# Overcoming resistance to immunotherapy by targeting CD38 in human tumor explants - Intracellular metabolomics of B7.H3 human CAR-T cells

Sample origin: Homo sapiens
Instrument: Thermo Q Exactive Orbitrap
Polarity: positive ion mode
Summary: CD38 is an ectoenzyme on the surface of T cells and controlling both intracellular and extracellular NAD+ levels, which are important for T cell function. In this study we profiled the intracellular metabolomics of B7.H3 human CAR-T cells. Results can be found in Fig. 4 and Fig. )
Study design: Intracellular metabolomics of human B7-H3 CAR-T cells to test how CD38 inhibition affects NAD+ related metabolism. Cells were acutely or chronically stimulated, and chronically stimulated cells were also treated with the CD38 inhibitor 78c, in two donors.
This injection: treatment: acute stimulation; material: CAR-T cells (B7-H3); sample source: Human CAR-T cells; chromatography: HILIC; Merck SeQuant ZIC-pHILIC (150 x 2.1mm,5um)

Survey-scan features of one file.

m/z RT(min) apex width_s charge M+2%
150.103 4.75 2.5e6 5 - -
165.114 4.75 2.5e6 5 - -
138.066 4.75 2.5e6 5 - -
111.092 4.75 2.4e6 5 - -
205.109 4.75 2.3e6 5 - -
197.104 4.75 2.3e6 6 - -
164.082 4.75 2.2e6 5 - -
177.114 4.75 2.2e6 5 - -
144.113 4.75 2.1e6 5 - -
165.077 4.75 2.1e6 6 - -
232.120 4.75 2.1e6 5 - -
208.120 4.75 2.1e6 6 - -
141.077 4.75 2.1e6 6 - -
178.109 4.75 2.0e6 5 - -
128.082 4.75 2.0e6 5 - -
161.082 4.75 1.9e6 5 - -
188.093 4.75 1.9e6 5 - -
176.093 4.75 1.9e6 6 - -
191.093 4.75 1.8e6 5 - -
142.098 4.75 1.8e6 5 - -
218.104 4.75 1.8e6 5 - -
209.104 4.75 1.8e6 5 - -
195.124 4.75 1.7e6 5 - -
178.098 4.75 1.6e6 5 - -
131.082 4.75 1.6e6 6 - -
234.135 4.75 1.5e6 5 - -
153.077 4.75 1.5e6 5 - -
183.124 4.75 1.5e6 5 - -
246.135 4.75 1.5e6 5 - -
189.114 4.75 1.5e6 5 - -
223.119 4.75 1.5e6 5 - -
183.088 4.75 1.4e6 10 - -
195.088 4.75 1.4e6 5 - -
180.113 4.75 1.4e6 6 - -
204.125 4.75 1.4e6 6 - -
124.051 4.75 1.3e6 8 - -
211.119 4.75 1.3e6 7 - -
134.072 4.75 1.3e6 5 - -
222.135 4.75 1.3e6 7 - -
216.125 4.75 1.3e6 5 - -
250.130 4.75 1.3e6 5 - -
259.130 4.75 1.2e6 5 - -
236.115 4.75 1.2e6 7 - -
153.114 4.75 1.2e6 9 - -
172.108 4.75 1.2e6 12 - -
229.120 4.75 1.2e6 6 - -
233.115 4.75 1.2e6 9 - -
187.098 4.75 1.1e6 7 - -
168.077 4.75 1.1e6 20 - -
219.125 4.75 1.1e6 9 - -
247.131 4.75 1.1e6 7 - -
238.130 4.75 1.1e6 9 - -
162.103 4.75 1.0e6 6 - -
244.119 4.75 1.0e6 5 - -
150.067 4.75 1.0e6 6 - -
192.125 4.75 1.0e6 10 - -
221.104 4.75 9.8e5 5 - -
108.056 4.75 9.7e5 6 - -
273.146 4.75 9.6e5 9 - -
102.066 4.75 9.5e5 8 - -
177.077 4.75 9.5e5 5 - -
243.135 4.75 9.1e5 7 - -
135.067 4.75 8.9e5 5 - -
141.102 4.75 8.8e5 8 - -
217.109 4.75 8.7e5 7 - -
173.083 4.75 8.6e5 9 - -
214.109 4.75 8.6e5 7 - -
222.099 4.75 8.5e5 10 - -
225.135 4.75 8.2e5 5 - -
241.120 4.75 8.0e5 9 - -
113.082 4.75 7.8e5 6 - -
235.119 4.75 7.4e5 8 - -
198.124 4.75 7.3e5 10 - -
201.114 4.75 7.2e5 10 - -
275.125 4.75 7.2e5 9 - -
152.093 4.75 7.1e5 12 - -
256.130 4.75 7.0e5 22 - -
264.146 4.75 7.0e5 9 - -
286.141 4.75 6.9e5 5 - -
258.135 4.75 6.7e5 9 - -
203.093 4.75 6.7e5 10 - -
274.141 4.75 6.6e5 9 - -
257.114 4.75 6.6e5 9 - -
176.082 4.75 6.4e5 8 - -
262.130 4.75 6.3e5 5 - -
298.141 4.75 6.2e5 14 - -
230.104 4.75 6.0e5 10 - -
228.124 4.75 5.7e5 13 - -
160.087 4.75 5.6e5 10 - -
135.056 4.75 5.3e5 12 - -
257.151 4.75 5.3e5 6 - -
120.056 4.75 5.0e5 7 - -
123.092 4.75 5.0e5 24 - -
236.151 4.75 4.6e5 27 - -
153.103 4.75 4.3e5 19 - -
115.050 4.75 4.2e5 16 - -
253.130 4.75 3.8e5 82 - -
237.099 4.75 3.7e5 53 - -
283.140 4.75 3.2e5 88 - -
307.141 4.75 3.0e5 24 - -
229.109 4.77 8.6e5 27 - -
272.076 4.77 4.2e5 34 - -
437.113 4.77 4.2e5 25 - -
314.135 4.79 8.0e5 94 - -
267.098 4.79 3.1e5 51 - -
255.109 4.81 6.8e5 20 - -
296.136 4.81 5.1e5 30 - -
129.099 4.81 3.1e5 14 - -
163.098 4.83 3.1e6 5 - -
155.093 4.83 2.9e6 5 - -
170.093 4.83 2.9e6 5 - -
149.082 4.83 2.8e6 5 - -
103.087 4.83 2.8e6 5 - -
139.098 4.83 2.7e6 5 - -
115.087 4.83 2.7e6 5 - -
156.077 4.83 2.6e6 5 - -
126.103 4.83 2.6e6 5 - -
181.109 4.83 2.6e6 5 - -
128.082 4.83 2.6e6 5 - -
167.093 4.83 2.3e6 5 - -
123.067 4.83 2.2e6 5 - -
169.109 4.83 2.2e6 5 - -
194.104 4.83 2.2e6 5 - -
141.077 4.83 2.1e6 5 - -
138.103 4.83 2.1e6 5 - -
144.113 4.83 2.0e6 5 - -
164.093 4.83 1.9e6 5 - -
197.104 4.83 1.9e6 6 - -
175.098 4.83 1.9e6 5 1 -
177.114 4.83 1.7e6 5 - -
131.082 4.83 1.7e6 5 - -
208.120 4.83 1.7e6 6 - -
142.098 4.83 1.7e6 5 - -
217.120 4.83 1.7e6 5 - -
102.066 4.83 1.7e6 6 - -
165.077 4.83 1.6e6 7 - -
232.120 4.83 1.6e6 7 - -
202.109 4.83 1.6e6 5 - -
206.104 4.83 1.6e6 5 - -
178.109 4.83 1.5e6 5 - -
209.104 4.83 1.5e6 5 - -
130.098 4.83 1.5e6 10 - -
89.071 4.83 1.4e6 5 - -
116.082 4.83 1.3e6 12 - -
153.077 4.83 1.3e6 5 - -
87.055 4.83 1.3e6 5 - -
142.061 4.83 1.3e6 10 - -
211.119 4.83 1.3e6 7 - -
195.088 4.83 1.2e6 5 - -
87.092 4.83 1.2e6 5 - -
99.092 4.83 1.2e6 5 - -
161.082 4.83 1.1e6 7 - -
259.130 4.83 1.0e6 6 - -
222.135 4.83 9.9e5 6 - -
146.093 4.83 9.7e5 8 - -
144.077 4.83 9.5e5 14 - -
236.114 4.83 8.9e5 7 - -
186.088 4.83 8.0e5 5 - -
156.113 4.83 7.9e5 12 - -
231.136 4.83 7.9e5 9 - -
84.056 4.83 7.7e5 14 - -
229.120 4.83 7.3e5 6 - -
263.125 4.83 7.3e5 17 - -
117.102 4.83 5.6e5 12 - -
311.135 4.83 3.1e5 47 - -
84.064 4.83 2.9e5 43 - -
295.140 4.84 7.3e5 29 - -
203.220 4.84 3.1e5 111 - -
454.135 4.86 2.7e6 14 1 -
155.045 4.86 2.6e6 34 - -
88.076 4.86 1.8e6 16 - -
231.124 4.86 1.4e6 19 1 -
176.106 4.86 1.1e6 15 - -
230.140 4.86 7.3e5 37 - -
129.100 4.86 6.2e5 15 - -
375.099 4.86 5.0e5 63 - -
199.091 4.86 3.3e5 41 - -
463.159 4.88 7.8e5 15 - -
309.127 4.88 7.2e5 54 - -
306.156 4.88 5.4e5 25 - -
270.133 4.88 5.0e5 16 - -
129.101 4.88 4.4e5 9 - -
305.077 4.88 3.6e5 29 - -
245.096 4.88 2.9e5 19 - -
229.155 4.90 1.2e6 22 - -
158.090 4.90 1.0e6 15 - -
103.054 4.90 9.9e5 15 - -
114.073 4.90 8.5e5 16 - -
217.140 4.90 5.7e5 16 - -
174.107 4.90 4.8e5 13 - -
238.083 4.90 2.9e5 28 - -
140.080 4.92 9.4e5 15 - -
199.117 4.92 6.3e5 16 - -
127.098 4.92 4.1e5 31 - -
151.061 4.92 3.4e5 22 - -
152.108 4.94 1.5e6 15 - -
290.087 4.94 7.3e5 85 - -
118.065 4.94 7.2e5 21 - -
128.107 4.94 6.5e5 29 - -
176.124 4.94 4.9e5 12 - -
414.246 4.94 4.3e5 16 - -
144.081 4.94 3.7e5 15 - -
250.192 4.94 3.5e5 20 - -
178.087 4.94 3.3e5 14 - -
110.078 4.94 3.1e5 15 - -
169.085 4.96 6.8e5 17 - -
220.077 4.96 3.7e5 15 - -
176.120 4.98 7.1e5 15 - -
158.045 5.00 9.3e5 15 - -
273.109 5.00 3.7e5 49 - -
158.064 5.02 1.5e6 31 - -
127.050 5.02 1.1e6 39 - -
148.067 5.04 2.9e5 15 - -
287.088 5.08 2.8e6 31 1 -
294.155 5.08 2.1e6 41 - -
189.074 5.08 1.3e6 16 - -
175.072 5.08 7.6e5 33 - -
171.077 5.10 2.5e6 53 - -
186.076 5.10 2.1e6 22 - -
252.034 5.10 1.5e6 57 - -
113.035 5.10 7.1e5 30 - -
244.082 5.10 5.9e5 27 - -
251.038 5.10 4.3e5 56 - -
291.082 5.10 3.8e5 9 - -
285.156 5.10 3.3e5 30 - -
168.069 5.12 5.0e5 50 - -
257.094 5.12 4.7e5 24 - -
193.061 5.12 4.3e5 39 - -
205.091 5.12 3.0e5 31 - -
276.145 5.14 9.8e5 41 - -
415.099 5.14 3.7e5 44 - -
188.105 5.14 3.1e5 10 - -
110.072 5.15 2.9e6 6 - -
151.098 5.15 2.9e6 5 - -
168.113 5.15 2.7e6 23 1 -
179.093 5.15 2.5e6 5 - -
193.109 5.15 2.2e6 5 - -
156.077 5.15 1.9e6 5 - -
117.066 5.15 1.9e6 5 - -
155.093 5.15 1.7e6 5 - -
181.109 5.15 1.6e6 5 - -
167.093 5.15 1.6e6 5 - -
123.056 5.15 1.6e6 22 - -
170.093 5.15 1.5e6 6 - -
175.098 5.15 1.5e6 5 - -
126.103 5.15 1.5e6 7 - -
139.098 5.15 1.5e6 5 - -
123.067 5.15 1.4e6 5 - -
141.077 5.15 1.4e6 5 - -
220.120 5.15 1.4e6 5 - -
145.097 5.15 1.4e6 5 - -
202.109 5.15 1.4e6 5 - -
169.109 5.15 1.3e6 5 - -
128.082 5.15 1.3e6 7 - -
217.120 5.15 1.3e6 7 - -
164.093 5.15 1.3e6 5 - -
205.109 5.15 1.3e6 5 - -
138.103 5.15 1.2e6 5 - -
150.103 5.15 1.2e6 5 - -
165.077 5.15 1.2e6 5 - -
177.114 5.15 1.2e6 5 - -
206.104 5.15 1.2e6 5 - -
191.093 5.15 1.2e6 5 - -
115.087 5.15 1.2e6 5 - -
178.109 5.15 1.1e6 5 - -
208.120 5.15 1.1e6 5 - -
209.104 5.15 1.0e6 5 - -
194.104 5.15 1.0e6 5 - -
144.113 5.15 9.8e5 5 - -
197.104 5.15 9.8e5 5 - -
232.120 5.15 9.8e5 13 - -
161.082 5.15 9.2e5 5 - -
195.088 5.15 8.9e5 5 - -
142.061 5.15 8.5e5 6 - -
153.077 5.15 8.5e5 6 - -
234.135 5.15 8.2e5 5 - -
218.104 5.15 8.1e5 5 - -
131.082 5.15 7.8e5 5 - -
183.088 5.15 7.6e5 5 - -
211.119 5.15 7.4e5 7 - -
87.055 5.15 7.4e5 8 - -
216.125 5.15 7.3e5 5 - -
232.095 5.15 7.1e5 10 - -
183.124 5.15 6.9e5 6 - -
134.072 5.15 6.9e5 5 - -
172.108 5.15 6.8e5 5 - -
204.125 5.15 6.7e5 5 - -
187.099 5.15 6.6e5 9 - -
221.104 5.15 6.6e5 5 - -
116.082 5.15 6.6e5 5 - -
229.120 5.15 6.3e5 16 - -
124.051 5.15 6.0e5 3 - -
192.125 5.15 5.9e5 6 - -
222.135 5.15 5.8e5 7 - -
219.099 5.15 5.7e5 7 - -
130.098 5.15 5.6e5 6 - -
102.066 5.15 5.3e5 7 - -
251.124 5.15 5.2e5 17 - -
225.135 5.15 5.0e5 22 - -
235.119 5.15 4.7e5 6 - -
214.109 5.15 4.5e5 34 - -
114.055 5.15 4.3e5 36 - -
185.102 5.15 4.2e5 15 - -
203.093 5.15 3.8e5 15 - -
241.130 5.15 3.6e5 24 - -
271.130 5.15 3.4e5 23 - -
156.114 5.15 3.4e5 15 - -
247.119 5.15 3.2e5 52 - -
274.141 5.15 3.2e5 19 - -
182.129 5.15 3.1e5 8 - -
189.087 5.17 6.6e5 70 - -
292.123 5.17 6.6e5 19 - -
259.093 5.17 6.5e5 21 - -
185.084 5.17 3.0e5 16 - -
124.063 5.19 2.9e6 21 - -
167.082 5.19 2.6e6 24 - -
273.120 5.19 2.4e6 19 1 -
331.131 5.19 7.2e5 12 - -
138.055 5.19 6.6e5 27 - -
287.142 5.19 4.0e5 8 - -
149.058 5.19 3.0e5 19 - -
123.081 5.21 1.4e6 15 - -
202.095 5.21 7.3e5 19 - -
146.081 5.21 5.3e5 51 - -
352.067 5.21 3.3e5 8 - -
98.097 5.21 3.0e5 19 - -
226.069 5.21 3.0e5 14 - -
142.074 5.21 2.9e5 21 - -
314.088 5.23 1.3e6 9 - -
248.094 5.23 7.6e5 12 - -
138.043 5.23 3.4e5 16 - -
310.148 5.23 3.2e5 7 - -
159.028 5.25 2.0e6 14 - -
247.093 5.25 1.7e6 22 - -
210.115 5.25 7.1e5 8 - -
313.092 5.25 6.4e5 10 - -
224.053 5.25 5.4e5 15 - -
121.069 5.25 4.9e5 42 - -
400.245 5.25 3.1e5 94 - -
173.083 5.27 8.5e5 19 - -
302.135 5.27 7.1e5 24 - -
272.129 5.27 5.4e5 8 - -
282.119 5.27 4.0e5 31 - -
103.087 5.29 2.5e6 5 - -
178.098 5.29 9.3e5 23 - -
111.092 5.29 7.5e5 16 - -
87.092 5.29 6.0e5 7 - -
172.072 5.29 5.4e5 8 - -
225.087 5.29 3.0e5 87 - -
140.082 5.31 3.1e6 16 - -
273.126 5.31 2.0e6 12 1 -
203.103 5.31 1.5e6 27 - -
155.093 5.31 1.3e6 16 - -
169.109 5.31 9.0e5 9 - -
206.104 5.31 8.7e5 9 - -
175.099 5.31 8.4e5 9 - -
145.097 5.31 8.0e5 16 - -
240.098 5.31 5.7e5 49 - -
260.151 5.31 5.4e5 27 - -
160.061 5.31 4.6e5 50 - -
187.099 5.31 4.3e5 16 - -
174.057 5.31 4.3e5 50 - -
184.061 5.31 4.2e5 50 - -
186.088 5.31 3.3e5 23 - -
142.050 5.33 2.9e6 17 - -
102.055 5.33 2.1e6 45 - -
335.072 5.33 8.6e5 29 - -
173.082 5.33 7.1e5 10 - -
262.165 5.33 5.3e5 27 - -
321.082 5.33 5.1e5 31 - -
285.072 5.33 4.3e5 42 - -
173.117 5.33 2.9e5 15 - -
176.092 5.35 1.6e6 38 - -
173.099 5.35 1.3e6 15 - -
117.066 5.35 1.2e6 8 - -
243.124 5.35 6.2e5 30 - -
266.105 5.35 3.3e5 10 - -
151.098 5.37 2.3e6 9 - -
123.067 5.37 1.3e6 9 - -
167.093 5.37 1.2e6 9 - -
109.076 5.37 1.0e6 16 - -
141.077 5.37 8.8e5 10 - -
89.071 5.37 8.1e5 24 - -
253.080 5.37 5.9e5 21 - -
173.031 5.37 4.2e5 13 - -
108.056 5.37 4.1e5 8 - -
84.056 5.37 3.1e5 17 - -
199.089 5.39 5.1e5 12 - -
268.141 5.39 3.2e5 14 - -
174.089 5.41 1.8e6 15 - -
329.115 5.41 1.1e6 8 - -
108.068 5.41 8.8e5 15 - -
251.070 5.41 8.3e5 16 - -
224.103 5.41 7.6e5 45 - -
308.118 5.41 6.4e5 44 2 -
331.114 5.41 3.2e5 51 - -
304.084 5.43 8.4e5 12 - -
322.094 5.43 8.0e5 10 - -
224.151 5.43 4.3e5 27 - -
295.158 5.43 3.3e5 41 - -
